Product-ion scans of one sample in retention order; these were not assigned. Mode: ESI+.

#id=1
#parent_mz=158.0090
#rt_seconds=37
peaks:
[74.937, 12], [79.003, 32], [84.966, 7], [93.027, 8], [97.011, 43], [97.969, 12],
[103.999, 14], [106.970, 8], [106.999, 7], [114.001, 9], [115.976, 11], [116.992, 13],
[117.972, 7], [118.040, 9], [124.982, 8], [125.004, 12], [133.986, 58], [134.947, 8],
[136.961, 16], [142.989, 100], [143.990, 9], [152.958, 16]
END

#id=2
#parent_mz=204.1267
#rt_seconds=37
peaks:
[84.968, 18], [85.037, 70], [86.103, 17], [108.003, 13], [117.061, 14], [118.071, 44],
[130.071, 22], [138.966, 28], [138.997, 13], [144.085, 19], [146.066, 23], [155.978, 14],
[158.017, 26], [158.994, 16], [160.083, 15], [164.980, 14], [168.004, 18], [174.104, 17],
[174.988, 100], [182.981, 20], [184.974, 21], [188.075, 44]
END

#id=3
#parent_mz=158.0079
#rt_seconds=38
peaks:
[74.938, 5], [76.935, 5], [79.004, 13], [84.049, 5], [84.086, 6], [97.013, 17],
[100.006, 7], [102.981, 6], [104.004, 15], [106.969, 5], [108.966, 8], [110.985, 6],
[111.081, 5], [113.969, 9], [118.922, 6], [124.045, 5], [124.979, 20], [125.006, 13],
[128.992, 5], [130.071, 8], [133.985, 30], [142.990, 100]
END

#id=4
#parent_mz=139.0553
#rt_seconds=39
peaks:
[80.954, 1], [84.023, 2], [84.968, 2], [85.055, 1], [91.009, 1], [91.032, 2],
[93.052, 84], [94.018, 1], [94.054, 4], [95.067, 23], [97.047, 5], [97.081, 1],
[104.000, 4], [105.050, 1], [112.046, 4], [113.046, 2], [116.021, 1], [117.937, 1],
[118.923, 1], [121.045, 100], [122.048, 5], [139.055, 50]
END

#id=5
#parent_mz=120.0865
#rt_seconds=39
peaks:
[76.027, 3], [76.897, 2], [78.994, 4], [80.059, 2], [81.915, 3], [84.968, 2],
[91.061, 17], [93.044, 2], [93.076, 9], [95.056, 13], [96.060, 2], [97.000, 11],
[102.053, 5], [103.060, 100], [104.063, 7], [105.050, 13], [105.070, 3], [105.129, 2],
[106.005, 3], [118.009, 3], [118.072, 5], [120.087, 81]
END

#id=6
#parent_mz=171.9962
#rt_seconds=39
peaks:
[84.052, 18], [84.967, 100], [85.973, 7], [86.105, 8], [88.960, 22], [90.911, 12],
[101.026, 9], [101.991, 11], [102.977, 19], [104.016, 7], [107.004, 9], [108.923, 9],
[110.981, 9], [120.987, 12], [128.951, 16], [131.936, 14], [134.944, 12], [136.949, 8],
[138.992, 9], [151.074, 7], [152.958, 28], [166.801, 8]
END

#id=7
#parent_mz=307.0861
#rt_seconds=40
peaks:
[76.029, 46], [83.067, 6], [84.052, 100], [85.049, 18], [98.981, 8], [130.054, 16],
[136.079, 6], [136.938, 8], [155.086, 10], [160.132, 6], [172.955, 9], [177.033, 11],
[185.035, 6], [190.967, 12], [231.045, 6], [239.937, 7], [244.946, 5], [245.909, 6],
[263.908, 35], [265.909, 6], [281.917, 9], [283.903, 6]
END

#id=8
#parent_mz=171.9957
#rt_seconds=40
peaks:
[84.051, 28], [84.967, 100], [88.959, 13], [89.049, 6], [89.912, 5], [90.911, 15],
[97.014, 6], [100.018, 5], [102.979, 30], [115.079, 5], [116.985, 6], [117.019, 5],
[118.927, 10], [120.986, 14], [124.973, 6], [130.055, 6], [133.986, 7], [134.945, 25],
[136.938, 6], [142.988, 11], [152.961, 15], [154.951, 12]
END

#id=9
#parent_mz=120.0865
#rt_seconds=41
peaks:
[78.990, 4], [84.968, 2], [91.060, 14], [93.054, 3], [93.074, 4], [94.079, 2],
[94.996, 2], [95.053, 9], [97.004, 8], [97.085, 1], [102.054, 3], [103.030, 2],
[103.060, 100], [104.002, 4], [104.065, 12], [105.000, 2], [105.051, 19], [106.051, 2],
[108.021, 4], [115.010, 2], [118.071, 5], [120.087, 73]
END

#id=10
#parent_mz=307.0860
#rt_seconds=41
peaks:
[75.000, 7], [76.030, 21], [84.051, 100], [120.073, 7], [130.054, 8], [131.048, 9],
[132.004, 7], [140.010, 7], [153.073, 11], [156.088, 7], [158.018, 8], [162.023, 9],
[179.052, 7], [185.044, 12], [231.051, 23], [234.953, 9], [235.024, 8], [237.879, 10],
[245.898, 11], [263.907, 75], [264.913, 7], [265.901, 11]
END

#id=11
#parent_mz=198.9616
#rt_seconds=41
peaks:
[81.029, 9], [84.043, 10], [84.967, 22], [90.961, 11], [97.015, 23], [98.065, 9],
[106.993, 10], [123.056, 11], [123.940, 11], [128.955, 10], [138.951, 10], [139.053, 16],
[140.972, 11], [169.140, 9], [170.965, 25], [173.059, 9], [174.982, 100], [175.967, 14],
[176.029, 9], [176.983, 27], [192.983, 20], [193.007, 16]
END

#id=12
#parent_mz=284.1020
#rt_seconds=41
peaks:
[84.051, 2], [84.963, 2], [110.041, 15], [115.062, 3], [128.050, 8], [134.051, 3],
[135.034, 15], [136.039, 2], [137.051, 4], [140.007, 2], [143.015, 2], [152.062, 100],
[153.045, 28], [171.054, 2], [172.954, 3], [174.990, 3], [177.988, 2], [188.924, 5],
[203.936, 4], [234.958, 4], [263.910, 8], [264.901, 3]
END

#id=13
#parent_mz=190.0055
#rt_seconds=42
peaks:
[74.983, 4], [84.051, 16], [84.967, 100], [86.104, 18], [98.990, 9], [102.977, 16],
[106.963, 4], [119.009, 4], [120.985, 14], [130.057, 5], [134.944, 5], [135.011, 6],
[136.932, 5], [140.966, 5], [144.090, 5], [152.957, 5], [158.992, 15], [160.989, 6],
[170.970, 16], [174.979, 19], [175.971, 5], [176.970, 4]
END

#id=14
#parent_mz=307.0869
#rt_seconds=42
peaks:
[76.032, 17], [80.057, 14], [84.051, 100], [99.062, 9], [116.021, 21], [124.016, 9],
[130.054, 20], [132.000, 18], [154.953, 11], [176.025, 13], [177.035, 11], [188.021, 11],
[189.012, 9], [189.028, 9], [227.884, 11], [235.024, 12], [236.946, 16], [245.894, 14],
[246.895, 18], [263.906, 80], [264.901, 22], [281.917, 19]
END

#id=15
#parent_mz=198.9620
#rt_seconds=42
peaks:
[82.072, 12], [84.052, 18], [84.966, 53], [86.103, 10], [92.065, 14], [97.000, 20],
[98.977, 12], [122.019, 10], [128.962, 14], [130.011, 10], [130.054, 27], [134.948, 18],
[136.938, 10], [143.009, 12], [145.031, 10], [152.966, 10], [156.976, 18], [174.982, 100],
[176.995, 18], [188.971, 15], [192.986, 22], [194.996, 24]
END

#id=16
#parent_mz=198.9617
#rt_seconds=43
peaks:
[78.994, 13], [79.064, 13], [84.051, 22], [84.966, 43], [110.080, 24], [121.051, 13],
[134.949, 23], [136.938, 13], [137.006, 15], [139.958, 15], [153.961, 15], [156.970, 31],
[158.974, 44], [159.001, 13], [164.995, 15], [168.983, 16], [172.971, 14], [174.983, 100],
[176.986, 69], [190.969, 15], [192.987, 25], [194.993, 18]
END

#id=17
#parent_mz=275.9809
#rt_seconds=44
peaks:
[84.966, 29], [98.991, 6], [120.086, 11], [120.992, 7], [134.946, 6], [136.933, 5],
[170.968, 10], [174.989, 5], [180.969, 6], [186.935, 9], [188.978, 12], [198.937, 7],
[203.938, 10], [205.952, 6], [216.948, 7], [234.956, 100], [235.957, 25], [236.945, 6],
[239.939, 6], [252.965, 37], [253.964, 6], [257.965, 9]
END

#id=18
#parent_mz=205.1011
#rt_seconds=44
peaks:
[84.968, 27], [91.060, 10], [109.106, 9], [115.063, 13], [115.998, 10], [117.062, 16],
[118.073, 100], [119.072, 9], [120.979, 9], [130.071, 22], [131.985, 9], [132.056, 9],
[132.085, 30], [134.946, 16], [142.069, 39], [143.077, 45], [144.085, 41], [146.066, 83],
[154.949, 10], [174.992, 41], [176.078, 9], [188.072, 38]
END

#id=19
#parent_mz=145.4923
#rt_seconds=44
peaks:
[84.051, 56], [84.970, 5], [85.054, 7], [94.995, 5], [97.004, 6], [98.999, 8],
[99.988, 7], [104.003, 18], [113.007, 8], [115.967, 8], [116.974, 7], [129.056, 10],
[133.985, 21], [134.941, 10], [134.981, 14], [142.153, 7], [142.932, 10], [142.990, 100]
END

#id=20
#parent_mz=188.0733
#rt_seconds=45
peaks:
[84.967, 100], [85.089, 16], [86.105, 14], [90.954, 35], [92.064, 26], [102.968, 13],
[113.967, 21], [118.951, 16], [118.972, 14], [125.006, 14], [132.980, 16], [132.999, 16],
[138.992, 14], [141.065, 21], [142.007, 13], [143.055, 15], [143.078, 49], [144.086, 23],
[152.956, 29], [156.966, 17], [158.986, 14], [174.971, 23]
END

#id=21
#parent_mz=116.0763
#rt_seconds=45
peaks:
[74.942, 10], [81.043, 8], [85.988, 7], [93.026, 9], [93.043, 5], [94.999, 38],
[104.002, 100], [108.963, 6], [110.982, 6]
END

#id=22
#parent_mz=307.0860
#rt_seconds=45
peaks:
[76.027, 47], [83.059, 12], [84.051, 100], [86.017, 15], [121.043, 14], [130.054, 19],
[130.071, 14], [131.052, 20], [140.018, 18], [170.031, 13], [174.041, 12], [185.039, 13],
[200.914, 12], [234.958, 23], [245.894, 16], [247.894, 20], [255.894, 13], [257.084, 17],
[263.909, 95], [264.908, 26], [265.905, 15], [281.917, 28]
END

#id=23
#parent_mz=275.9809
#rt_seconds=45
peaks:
[84.967, 26], [102.975, 15], [134.947, 7], [140.005, 10], [154.950, 9], [158.019, 8],
[169.937, 13], [170.974, 8], [172.970, 11], [176.028, 11], [195.918, 7], [198.936, 10],
[204.956, 10], [206.988, 8], [216.945, 19], [216.973, 10], [234.956, 100], [235.959, 35],
[236.957, 16], [246.936, 10], [252.967, 39], [253.970, 13]
END

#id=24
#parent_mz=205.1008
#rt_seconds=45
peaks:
[84.967, 20], [91.061, 20], [115.060, 22], [117.061, 12], [118.072, 100], [130.072, 18],
[132.087, 24], [134.006, 7], [135.002, 9], [138.997, 10], [142.065, 16], [143.076, 35],
[144.087, 28], [144.987, 7], [146.064, 55], [154.962, 10], [159.100, 9], [168.006, 7],
[170.061, 9], [182.986, 23], [188.075, 44], [200.994, 13]
END

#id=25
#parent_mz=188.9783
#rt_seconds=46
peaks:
[84.967, 100], [86.104, 36], [91.063, 19], [102.978, 39], [113.968, 23], [115.062, 31],
[116.054, 11], [118.071, 85], [118.921, 11], [122.973, 11], [124.081, 16], [126.962, 10],
[128.978, 17], [132.107, 15], [137.002, 15], [139.990, 19], [142.073, 22], [143.077, 50],
[146.064, 28], [158.985, 12], [175.034, 15], [186.936, 14]
END

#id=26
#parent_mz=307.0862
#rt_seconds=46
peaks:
[76.028, 18], [84.052, 75], [84.963, 9], [85.049, 7], [88.000, 8], [105.005, 6],
[112.087, 7], [118.929, 10], [120.086, 11], [130.056, 21], [136.083, 7], [136.933, 7],
[163.003, 7], [177.032, 9], [231.044, 16], [245.898, 26], [250.915, 8], [263.869, 12],
[263.908, 100], [264.909, 17], [266.962, 7], [281.917, 13]
END

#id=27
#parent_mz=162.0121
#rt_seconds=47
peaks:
[81.076, 9], [84.052, 32], [84.967, 40], [103.045, 25], [104.000, 19], [105.111, 14],
[108.005, 13], [114.006, 11], [124.976, 10], [130.053, 10], [132.004, 11], [133.985, 20],
[134.948, 17], [136.958, 11], [137.956, 13], [142.990, 100], [143.995, 10], [144.069, 11],
[145.078, 14], [147.005, 11], [151.049, 10], [152.960, 14]
END

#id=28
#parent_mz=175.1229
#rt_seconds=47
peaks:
[79.003, 24], [84.051, 24], [84.967, 100], [86.962, 20], [92.904, 19], [96.004, 15],
[97.014, 31], [98.991, 16], [99.018, 14], [100.999, 15], [102.977, 36], [104.004, 21],
[106.998, 22], [117.017, 15], [128.116, 16], [133.933, 19], [138.967, 18], [139.004, 16],
[142.988, 17], [152.960, 24], [170.962, 22], [172.969, 42]
END

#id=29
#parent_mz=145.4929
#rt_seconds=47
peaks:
[84.052, 17], [84.967, 36], [86.011, 7], [86.063, 4], [89.023, 8], [90.955, 5],
[92.993, 6], [97.000, 9], [102.975, 5], [124.979, 24], [128.058, 16], [129.023, 4],
[131.092, 6], [133.986, 67], [134.122, 7], [136.080, 5], [136.936, 4], [142.992, 100]
END

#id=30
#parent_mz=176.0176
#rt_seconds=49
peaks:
[79.002, 60], [79.030, 9], [84.966, 100], [87.001, 9], [97.013, 23], [104.037, 9],
[113.969, 9], [115.016, 10], [115.040, 9], [116.982, 11], [117.080, 11], [123.001, 14],
[125.965, 12], [129.025, 9], [130.097, 27], [136.939, 18], [138.957, 21], [139.006, 13],
[152.956, 14], [156.970, 36], [166.970, 10], [170.969, 10]
END

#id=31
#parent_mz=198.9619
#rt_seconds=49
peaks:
[84.051, 10], [84.967, 28], [97.002, 13], [107.017, 9], [115.030, 11], [118.931, 10],
[125.010, 16], [138.969, 17], [140.985, 9], [156.968, 40], [158.972, 12], [170.972, 15],
[173.042, 8], [174.979, 100], [175.976, 9], [176.985, 42], [188.975, 30], [190.970, 18],
[192.893, 9], [192.985, 29], [194.995, 23], [198.959, 8]
END

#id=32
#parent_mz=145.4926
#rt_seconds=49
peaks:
[84.045, 8], [84.967, 26], [86.020, 9], [86.065, 6], [86.972, 6], [91.064, 20],
[94.037, 8], [97.003, 7], [98.066, 7], [98.980, 7], [99.002, 6], [104.004, 8],
[104.021, 10], [115.976, 8], [116.972, 8], [118.039, 13], [120.986, 7], [133.982, 20],
[134.944, 15], [135.014, 8], [142.991, 100], [143.986, 17]
END

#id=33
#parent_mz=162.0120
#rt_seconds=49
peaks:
[81.076, 11], [84.965, 56], [93.029, 12], [94.996, 45], [97.003, 12], [99.024, 15],
[100.018, 11], [102.973, 12], [104.002, 27], [107.002, 11], [108.007, 13], [115.967, 12],
[118.950, 12], [120.096, 17], [124.975, 20], [132.983, 16], [133.985, 78], [142.956, 16],
[142.989, 100], [143.041, 15], [152.960, 34], [158.998, 14]
END

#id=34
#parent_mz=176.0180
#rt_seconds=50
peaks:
[78.992, 8], [84.055, 10], [84.966, 100], [88.030, 9], [88.991, 11], [97.017, 8],
[102.979, 23], [104.964, 10], [125.008, 23], [128.991, 16], [130.103, 15], [134.985, 11],
[135.003, 13], [148.974, 12], [151.013, 11], [154.952, 12], [154.989, 12], [156.967, 67],
[158.972, 24], [165.018, 11], [166.966, 10], [170.970, 24]
END

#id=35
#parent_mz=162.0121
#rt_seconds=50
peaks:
[81.985, 9], [84.967, 34], [85.074, 8], [104.001, 17], [110.981, 17], [114.998, 9],
[115.143, 11], [115.872, 10], [116.882, 8], [116.938, 8], [116.978, 26], [120.990, 11],
[124.981, 20], [125.011, 8], [132.028, 10], [133.863, 9], [133.985, 38], [139.043, 10],
[142.992, 100], [148.020, 9], [151.997, 10], [152.955, 21]
END

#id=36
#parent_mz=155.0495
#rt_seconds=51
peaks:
[81.054, 15], [86.010, 10], [94.035, 11], [95.014, 13], [97.014, 24], [99.001, 11],
[104.002, 41], [108.085, 10], [109.040, 12], [110.984, 14], [111.049, 12], [118.933, 16],
[124.985, 12], [128.996, 14], [133.984, 60], [134.950, 38], [135.948, 15], [136.934, 10],
[137.041, 100], [142.990, 97], [143.989, 10], [155.048, 35]
END

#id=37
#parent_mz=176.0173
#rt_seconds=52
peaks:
[74.983, 10], [79.005, 20], [84.967, 100], [88.999, 10], [95.016, 26], [97.014, 27],
[106.998, 32], [113.077, 10], [120.959, 9], [125.010, 23], [125.031, 14], [125.989, 10],
[133.983, 22], [135.002, 11], [135.949, 11], [138.970, 22], [140.969, 10], [152.959, 20],
[156.971, 32], [158.098, 14], [158.970, 19], [170.967, 38]
END

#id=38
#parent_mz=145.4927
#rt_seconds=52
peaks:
[77.015, 7], [84.052, 20], [84.966, 15], [86.952, 9], [90.956, 9], [94.999, 9],
[97.974, 7], [104.003, 7], [104.997, 15], [115.044, 7], [115.975, 7], [116.008, 8],
[117.997, 9], [118.045, 8], [118.067, 7], [124.977, 16], [125.979, 12], [133.985, 48],
[136.957, 7], [137.046, 7], [142.989, 100], [143.987, 11]
END

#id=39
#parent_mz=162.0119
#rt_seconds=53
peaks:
[84.056, 9], [84.967, 40], [85.035, 10], [97.003, 10], [99.007, 9], [102.962, 9],
[103.062, 24], [104.002, 36], [105.004, 9], [115.976, 11], [117.950, 12], [120.089, 18],
[121.027, 9], [124.995, 9], [133.983, 24], [134.147, 10], [134.178, 9], [142.989, 100],
[145.956, 10], [151.998, 9], [152.959, 21], [153.957, 9]
END

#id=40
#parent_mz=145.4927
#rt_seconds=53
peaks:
[78.994, 10], [84.966, 11], [85.970, 7], [86.974, 4], [94.030, 6], [97.007, 10],
[100.119, 12], [104.002, 11], [106.967, 8], [119.035, 5], [124.957, 7], [124.979, 28],
[125.022, 5], [133.966, 9], [133.987, 64], [134.937, 3], [139.000, 7], [142.991, 100]
END

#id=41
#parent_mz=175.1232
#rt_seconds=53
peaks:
[81.022, 15], [84.088, 12], [84.966, 100], [86.999, 31], [97.002, 17], [97.015, 16],
[102.981, 13], [104.973, 15], [106.997, 25], [107.966, 18], [110.076, 21], [128.971, 13],
[131.007, 24], [134.977, 14], [139.010, 17], [143.988, 13], [151.034, 16], [152.960, 21],
[155.978, 15], [156.967, 30], [170.971, 50], [175.122, 32]
END

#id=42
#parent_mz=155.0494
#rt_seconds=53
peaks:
[90.955, 19], [93.049, 9], [94.067, 8], [95.020, 18], [97.002, 29], [104.003, 50],
[105.005, 12], [107.952, 10], [109.035, 8], [109.050, 15], [111.064, 18], [111.084, 10],
[112.980, 12], [115.011, 8], [115.977, 18], [122.001, 9], [124.979, 10], [133.984, 63],
[134.948, 33], [137.038, 73], [142.990, 100], [155.052, 32]
END

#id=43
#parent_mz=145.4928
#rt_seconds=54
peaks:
[74.982, 5], [84.952, 7], [84.967, 37], [94.996, 10], [98.991, 5], [99.009, 6],
[104.005, 33], [113.008, 10], [115.073, 5], [116.940, 7], [117.974, 6], [120.987, 5],
[124.980, 16], [128.993, 8], [133.986, 100], [134.075, 9], [134.985, 5], [135.987, 6],
[136.960, 6], [142.970, 10], [142.990, 100], [143.990, 19]
END

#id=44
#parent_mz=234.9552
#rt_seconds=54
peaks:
[98.994, 18], [120.087, 23], [134.982, 13], [140.009, 9], [156.885, 14], [160.960, 10],
[162.093, 11], [164.973, 10], [168.936, 15], [175.123, 9], [183.923, 11], [186.941, 20],
[195.018, 9], [198.935, 9], [199.895, 10], [200.954, 11], [204.951, 25], [208.933, 9],
[213.931, 15], [216.942, 25], [231.929, 9], [234.954, 100]
END

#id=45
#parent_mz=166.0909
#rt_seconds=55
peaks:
[77.046, 1], [79.062, 8], [84.966, 14], [91.061, 4], [93.076, 9], [95.056, 1],
[102.976, 2], [103.061, 39], [104.065, 2], [105.051, 4], [107.055, 3], [120.086, 100],
[121.089, 6], [131.053, 1]
END

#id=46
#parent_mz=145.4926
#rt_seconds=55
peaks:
[84.052, 21], [84.969, 8], [85.991, 5], [88.956, 4], [92.064, 5], [94.037, 4],
[95.000, 7], [97.997, 7], [98.028, 5], [98.101, 5], [113.008, 6], [115.015, 6],
[115.982, 6], [116.937, 6], [118.075, 6], [121.974, 6], [124.981, 16], [133.986, 54],
[134.979, 7], [135.984, 6], [142.989, 100], [143.989, 12]
END

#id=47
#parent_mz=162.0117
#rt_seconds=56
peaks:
[78.993, 8], [85.058, 8], [91.930, 9], [96.015, 11], [96.996, 10], [104.003, 16],
[106.969, 10], [115.047, 8], [116.936, 13], [120.091, 15], [120.986, 24], [124.980, 10],
[132.978, 10], [133.985, 35], [134.122, 10], [134.948, 26], [134.986, 11], [135.936, 9],
[137.054, 12], [142.990, 100], [152.994, 12], [154.956, 9]
END

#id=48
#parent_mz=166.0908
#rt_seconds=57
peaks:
[79.061, 7], [84.967, 22], [91.061, 4], [93.077, 7], [95.055, 2], [102.977, 4],
[103.060, 37], [104.064, 3], [105.050, 5], [107.055, 3], [120.087, 100], [121.089, 7],
[166.091, 1]
END

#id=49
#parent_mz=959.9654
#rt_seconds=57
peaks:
[245.952, 16], [246.922, 9], [247.944, 17], [277.931, 13], [412.924, 9], [432.932, 8],
[523.976, 8], [577.966, 8], [589.729, 8], [602.252, 9], [665.795, 10], [677.978, 10],
[694.695, 10], [701.724, 9], [719.166, 9], [736.713, 10], [774.259, 8], [825.941, 13],
[922.015, 15], [941.794, 10], [957.998, 23], [959.960, 100]
END

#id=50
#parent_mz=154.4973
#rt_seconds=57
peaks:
[82.020, 8], [91.061, 9], [94.998, 9], [95.015, 10], [97.017, 9], [104.003, 67],
[107.978, 11], [110.079, 15], [110.981, 9], [115.975, 20], [123.009, 11], [124.980, 14],
[128.029, 14], [129.994, 11], [131.997, 10], [133.985, 85], [134.950, 18], [136.935, 14],
[137.040, 37], [138.015, 9], [142.990, 100], [143.037, 13]
END

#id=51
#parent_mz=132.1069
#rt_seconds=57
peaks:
[84.055, 7], [84.968, 100], [85.971, 11], [86.105, 42], [90.907, 7], [90.954, 16],
[92.954, 6], [94.998, 9], [102.977, 16], [103.063, 9], [103.981, 12], [104.002, 40],
[104.061, 7], [107.056, 9], [116.943, 18], [120.988, 6], [124.980, 11], [128.973, 8]
END

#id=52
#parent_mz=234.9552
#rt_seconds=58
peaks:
[82.987, 6], [84.964, 8], [86.998, 6], [116.078, 6], [116.994, 5], [120.087, 5],
[123.968, 7], [154.951, 5], [166.959, 5], [168.932, 8], [169.929, 6], [169.949, 6],
[183.918, 8], [186.937, 6], [196.920, 5], [198.935, 11], [207.023, 5], [213.925, 5],
[216.931, 9], [217.929, 6], [218.934, 6], [234.954, 100]
END

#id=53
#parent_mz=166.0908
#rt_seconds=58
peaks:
[79.061, 5], [84.967, 31], [91.060, 6], [92.065, 1], [93.077, 8], [94.079, 2],
[95.057, 1], [102.976, 6], [103.061, 41], [104.065, 3], [105.052, 5], [107.057, 3],
[119.081, 1], [120.086, 100], [120.986, 3], [121.090, 8], [131.050, 1], [134.984, 1],
[143.990, 4], [166.089, 2]
END

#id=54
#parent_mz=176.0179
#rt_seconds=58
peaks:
[77.003, 9], [79.006, 16], [84.966, 100], [92.906, 12], [95.016, 10], [97.013, 17],
[98.985, 10], [100.999, 14], [106.014, 10], [116.938, 13], [116.990, 13], [128.996, 10],
[130.102, 18], [134.947, 14], [134.996, 16], [152.958, 28], [156.964, 15], [156.975, 15],
[158.971, 17], [165.017, 11], [170.972, 17], [172.907, 11]
END

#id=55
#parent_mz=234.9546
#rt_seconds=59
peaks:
[84.052, 4], [84.965, 5], [110.980, 5], [120.987, 5], [130.999, 5], [132.086, 5],
[134.073, 4], [153.028, 6], [167.030, 5], [168.930, 6], [169.937, 9], [175.004, 6],
[181.103, 5], [183.915, 5], [198.935, 9], [203.940, 13], [204.952, 10], [206.929, 4],
[219.034, 5], [230.947, 4], [231.160, 5], [234.954, 100]
END

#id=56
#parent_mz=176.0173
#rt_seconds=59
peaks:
[84.966, 100], [86.010, 11], [92.907, 21], [92.994, 13], [97.015, 17], [98.981, 14],
[100.997, 13], [116.074, 26], [117.030, 14], [125.999, 12], [130.106, 10], [131.008, 21],
[135.002, 13], [138.969, 12], [143.988, 12], [144.985, 16], [149.020, 33], [153.963, 11],
[156.947, 16], [156.968, 47], [158.974, 21], [172.994, 11]
END

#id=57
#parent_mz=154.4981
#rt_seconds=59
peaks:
[74.975, 7], [79.007, 5], [82.983, 7], [86.010, 7], [93.027, 6], [104.000, 36],
[106.952, 5], [109.893, 6], [110.979, 9], [113.025, 5], [115.009, 6], [123.016, 9],
[124.980, 7], [133.985, 47], [134.155, 7], [137.040, 21], [137.062, 7], [138.043, 8],
[142.991, 100], [143.994, 10], [152.961, 15], [152.995, 6]
END

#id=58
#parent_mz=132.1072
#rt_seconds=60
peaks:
[78.991, 7], [84.967, 100], [85.058, 6], [86.016, 8], [86.105, 59], [86.961, 6],
[87.108, 11], [90.065, 10], [96.998, 8], [102.051, 5], [102.979, 29], [103.997, 16],
[105.012, 6], [105.054, 6], [105.999, 16], [107.935, 4], [107.993, 8], [110.984, 9],
[123.020, 7], [124.973, 12], [128.988, 5], [132.107, 6]
END

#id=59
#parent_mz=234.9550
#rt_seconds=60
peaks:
[110.080, 12], [116.999, 10], [117.075, 7], [123.060, 7], [123.995, 7], [140.992, 9],
[155.964, 9], [160.909, 8], [167.918, 9], [168.974, 8], [169.932, 8], [186.940, 9],
[187.032, 9], [190.073, 8], [198.935, 17], [203.938, 14], [210.053, 9], [213.918, 11],
[216.917, 11], [216.943, 16], [230.932, 9], [234.955, 100]
END

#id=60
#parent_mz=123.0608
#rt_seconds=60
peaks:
[78.041, 4], [80.057, 100], [81.056, 5], [84.969, 16], [86.981, 5], [95.031, 4],
[95.059, 11], [96.049, 35], [97.015, 14], [98.999, 5], [100.037, 7], [104.003, 10],
[105.050, 5], [105.955, 3], [106.033, 6], [106.054, 4], [107.020, 5], [123.061, 100]
END

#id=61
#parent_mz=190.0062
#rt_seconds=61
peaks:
[84.967, 100], [86.105, 20], [88.046, 8], [98.994, 12], [102.977, 17], [107.059, 7],
[108.967, 11], [118.072, 10], [118.949, 15], [119.012, 11], [120.986, 7], [124.008, 9],
[128.987, 14], [136.990, 8], [142.015, 11], [142.986, 11], [145.111, 8], [156.959, 13],
[158.980, 10], [170.965, 11], [175.967, 11], [176.994, 12]
END

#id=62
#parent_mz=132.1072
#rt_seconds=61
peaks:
[84.966, 100], [85.056, 5], [85.994, 6], [86.104, 39], [88.999, 6], [90.062, 5],
[90.910, 4], [97.004, 4], [98.984, 4], [102.976, 20], [103.060, 14], [104.002, 26],
[105.012, 5], [106.053, 4], [113.007, 6], [118.063, 4], [118.928, 3], [120.991, 11],
[124.979, 5]
END

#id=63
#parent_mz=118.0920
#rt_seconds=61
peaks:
[76.990, 5], [78.991, 6], [80.057, 4], [84.963, 5], [93.026, 5], [94.997, 29],
[95.032, 4], [95.054, 5], [95.996, 8], [97.003, 14], [103.062, 8], [104.002, 100],
[105.004, 9], [115.008, 8], [115.061, 4], [118.091, 25]
END

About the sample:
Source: Mus musculus
MS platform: impact
Preparation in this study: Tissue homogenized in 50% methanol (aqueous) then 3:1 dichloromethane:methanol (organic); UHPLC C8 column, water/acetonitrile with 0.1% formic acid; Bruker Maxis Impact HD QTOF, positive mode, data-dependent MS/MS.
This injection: treatment: uninfected control; extract: aqueous (50% methanol); time: 8 weeks post-infection; material: ear tissue, lesion-adjacent edge or matched edge
Data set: Leishmania major ear infection Apr 2017
Repository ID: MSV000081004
